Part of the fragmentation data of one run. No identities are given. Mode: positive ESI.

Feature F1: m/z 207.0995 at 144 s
• 73.025 — 56,
• 84.960 — 999,
• 102.970 — 215,
• 124.921 — 51,
• 143.997 — 227,
• 149.060 — 214,
• 162.127 — 73,
• 190.123 — 713,
• 191.125 — 75

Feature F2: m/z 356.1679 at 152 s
• 55.017 — 23,
• 116.054 — 26,
• 143.818 — 28,
• 356.169 — 999

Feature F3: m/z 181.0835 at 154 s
• 56.965 — 999,
• 74.097 — 62,
• 80.037 — 43,
• 97.991 — 320,
• 108.140 — 43,
• 116.002 — 287,
• 116.972 — 668,
• 134.012 — 113,
• 135.007 — 100,
• 139.988 — 108,
• 140.068 — 220,
• 140.951 — 91,
• 148.961 — 90,
• 181.084 — 78

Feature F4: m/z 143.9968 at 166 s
• 56.965 — 45,
• 60.958 — 46,
• 78.997 — 62,
• 79.018 — 119,
• 84.960 — 999,
• 88.023 — 106,
• 97.008 — 351,
• 102.013 — 53,
• 102.970 — 246,
• 120.023 — 888,
• 120.981 — 128,
• 122.019 — 980

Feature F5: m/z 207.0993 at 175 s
• 84.960 — 999,
• 102.970 — 195,
• 118.065 — 26,
• 120.981 — 122,
• 125.986 — 120,
• 143.997 — 301,
• 149.060 — 54,
• 188.070 — 39,
• 207.099 — 265

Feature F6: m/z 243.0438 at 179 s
• 56.965 — 52,
• 66.082 — 21,
• 158.158 — 22,
• 179.001 — 131,
• 197.012 — 999,
• 215.022 — 452,
• 220.027 — 29

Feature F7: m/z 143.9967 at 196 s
• 56.965 — 28,
• 60.958 — 80,
• 78.997 — 47,
• 79.018 — 73,
• 84.960 — 971,
• 88.023 — 59,
• 97.008 — 273,
• 102.012 — 24,
• 102.970 — 262,
• 120.023 — 779,
• 120.980 — 86,
• 121.966 — 57,
• 122.019 — 999

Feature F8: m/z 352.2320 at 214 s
• 247.843 — 48,
• 249.169 — 52,
• 249.193 — 405,
• 292.198 — 999,
• 293.205 — 64,
• 314.719 — 57,
• 352.232 — 920

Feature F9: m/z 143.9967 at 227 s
• 56.965 — 21,
• 60.958 — 72,
• 78.997 — 46,
• 79.018 — 72,
• 84.960 — 806,
• 97.008 — 240,
• 102.013 — 26,
• 102.970 — 213,
• 120.024 — 624,
• 120.981 — 103,
• 121.966 — 58,
• 122.019 — 999,
• 134.012 — 21

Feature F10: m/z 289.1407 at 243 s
• 90.977 — 477,
• 160.021 — 170,
• 204.950 — 47,
• 213.048 — 95,
• 220.935 — 98,
• 242.906 — 94,
• 261.984 — 54,
• 279.872 — 57,
• 289.141 — 999

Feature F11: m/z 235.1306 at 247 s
• 102.055 — 67,
• 151.075 — 68,
• 171.033 — 103,
• 189.043 — 210,
• 230.007 — 47,
• 235.130 — 999

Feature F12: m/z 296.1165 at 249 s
• 84.960 — 133,
• 107.025 — 54,
• 157.191 — 52,
• 158.928 — 100,
• 186.923 — 82,
• 204.933 — 265,
• 214.917 — 70,
• 222.944 — 67,
• 232.928 — 999,
• 250.938 — 571,
• 255.090 — 91,
• 273.100 — 326,
• 288.158 — 57,
• 291.110 — 140

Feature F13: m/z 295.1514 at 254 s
• 101.855 — 57,
• 273.078 — 114,
• 295.151 — 999

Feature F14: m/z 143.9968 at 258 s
• 56.965 — 30,
• 60.958 — 96,
• 70.013 — 20,
• 78.997 — 29,
• 79.018 — 280,
• 84.960 — 808,
• 88.023 — 250,
• 97.007 — 231,
• 98.096 — 21,
• 102.970 — 223,
• 120.024 — 440,
• 120.981 — 74,
• 121.966 — 125,
• 122.019 — 999

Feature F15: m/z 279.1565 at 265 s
• 80.948 — 207,
• 156.011 — 37,
• 274.904 — 36,
• 279.156 — 999

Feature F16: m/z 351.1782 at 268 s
• 56.895 — 48,
• 69.045 — 69,
• 89.000 — 54,
• 90.977 — 61,
• 148.982 — 60,
• 351.177 — 999

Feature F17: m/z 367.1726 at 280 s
• 138.055 — 125,
• 256.202 — 80,
• 367.172 — 999

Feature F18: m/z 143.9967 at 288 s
• 56.965 — 49,
• 60.958 — 100,
• 62.929 — 182,
• 70.013 — 67,
• 78.997 — 20,
• 79.018 — 519,
• 84.960 — 672,
• 88.023 — 338,
• 97.007 — 141,
• 97.028 — 21,
• 102.970 — 169,
• 103.955 — 100,
• 120.023 — 347,
• 120.965 — 64,
• 120.981 — 74,
• 121.966 — 999,
• 122.019 — 805,
• 134.012 — 29

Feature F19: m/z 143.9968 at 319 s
• 56.965 — 130,
• 60.958 — 100,
• 62.929 — 143,
• 70.013 — 153,
• 79.018 — 999,
• 84.960 — 645,
• 88.023 — 635,
• 97.008 — 154,
• 97.028 — 24,
• 102.970 — 119,
• 103.955 — 139,
• 104.008 — 27,
• 120.023 — 270,
• 120.965 — 91,
• 120.981 — 81,
• 121.966 — 957,
• 122.019 — 627

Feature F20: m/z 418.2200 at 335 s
• 119.085 — 999,
• 120.089 — 671,
• 121.092 — 160,
• 140.037 — 181

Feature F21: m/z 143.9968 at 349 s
• 56.965 — 147,
• 60.958 — 116,
• 62.929 — 164,
• 70.013 — 101,
• 79.018 — 941,
• 84.960 — 419,
• 88.023 — 769,
• 97.008 — 84,
• 97.029 — 37,
• 102.970 — 110,
• 103.956 — 122,
• 120.023 — 135,
• 120.965 — 98,
• 120.981 — 42,
• 121.966 — 999,
• 122.019 — 477

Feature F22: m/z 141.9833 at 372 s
• 53.922 — 20,
• 56.965 — 99,
• 58.961 — 40,
• 59.931 — 222,
• 60.958 — 120,
• 70.013 — 39,
• 72.937 — 160,
• 74.097 — 21,
• 75.100 — 35,
• 79.018 — 649,
• 88.023 — 511,
• 90.948 — 78,
• 100.956 — 44,
• 113.964 — 98,
• 116.972 — 32,
• 117.975 — 23,
• 118.943 — 22,
• 118.967 — 999,
• 120.023 — 48,
• 131.974 — 43,
• 141.983 — 41

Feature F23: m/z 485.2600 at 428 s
• 52.009 — 54,
• 340.118 — 64,
• 395.843 — 73,
• 449.287 — 999,
• 450.290 — 102,
• 485.259 — 77

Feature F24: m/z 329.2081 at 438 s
• 50.948 — 68,
• 63.005 — 48,
• 72.056 — 70,
• 226.893 — 101,
• 240.756 — 70,
• 259.729 — 72,
• 264.873 — 121,
• 295.867 — 78,
• 329.208 — 999

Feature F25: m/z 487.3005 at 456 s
• 57.070 — 379,
• 263.046 — 424,
• 277.214 — 22,
• 319.074 — 35,
• 319.109 — 529,
• 320.112 — 25,
• 329.650 — 22,
• 375.172 — 999,
• 376.172 — 23,
• 431.235 — 165,
• 451.304 — 202

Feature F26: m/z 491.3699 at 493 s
• 57.070 — 328,
• 65.983 — 51,
• 97.976 — 66,
• 121.109 — 59,
• 149.095 — 65,
• 202.843 — 72,
• 212.998 — 71,
• 278.698 — 76,
• 323.665 — 65,
• 379.164 — 110,
• 396.743 — 62,
• 435.227 — 105,
• 491.371 — 999

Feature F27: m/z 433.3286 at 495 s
• 66.916 — 35,
• 69.070 — 43,
• 70.982 — 30,
• 80.948 — 49,
• 81.070 — 43,
• 95.085 — 58,
• 130.044 — 40,
• 144.057 — 40,
• 252.911 — 39,
• 253.088 — 40,
• 307.135 — 65,
• 309.151 — 250,
• 309.374 — 43,
• 311.166 — 209,
• 327.162 — 83,
• 329.177 — 999,
• 347.187 — 428,
• 349.774 — 41,
• 352.195 — 69,
• 415.356 — 153,
• 433.326 — 712

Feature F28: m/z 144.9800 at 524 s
• 62.929 — 184,
• 103.955 — 107,
• 120.965 — 20,
• 121.966 — 999,
• 144.982 — 31

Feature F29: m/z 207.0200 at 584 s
• 115.964 — 999,
• 116.972 — 51,
• 133.974 — 348,
• 156.991 — 57,
• 165.990 — 49,
• 184.001 — 113

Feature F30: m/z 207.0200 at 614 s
• 115.964 — 999,
• 116.972 — 48,
• 133.974 — 344,
• 156.990 — 21,
• 165.991 — 58,
• 184.001 — 103

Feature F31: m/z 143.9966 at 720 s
• 56.965 — 145,
• 60.958 — 127,
• 61.928 — 33,
• 62.929 — 159,
• 70.013 — 123,
• 79.018 — 999,
• 81.014 — 22,
• 84.960 — 896,
• 88.023 — 720,
• 97.007 — 58,
• 97.028 — 47,
• 98.096 — 31,
• 102.970 — 202,
• 103.955 — 76,
• 116.972 — 29,
• 118.967 — 27,
• 119.968 — 29,
• 120.023 — 104,
• 120.965 — 192,
• 120.980 — 120,
• 121.966 — 816,
• 122.019 — 411,
• 134.012 — 22

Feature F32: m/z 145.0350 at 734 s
• 62.929 — 62,
• 78.997 — 21,
• 84.960 — 124,
• 97.007 — 88,
• 102.970 — 34,
• 103.955 — 31,
• 104.008 — 24,
• 121.966 — 305,
• 122.019 — 999

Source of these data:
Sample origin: Homo sapiens
Mass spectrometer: Q Exactive
Method: C18 positive mode Q Exactive
Time: Visit1
Clinical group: sleep deprivation
Extract: methanol-water (4:1)
Material: blood plasma
Sampling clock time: 11:15
Dataset: ONR Primary - Human-Plasma
Tags: GNPS, metabolomics, sleep, humans
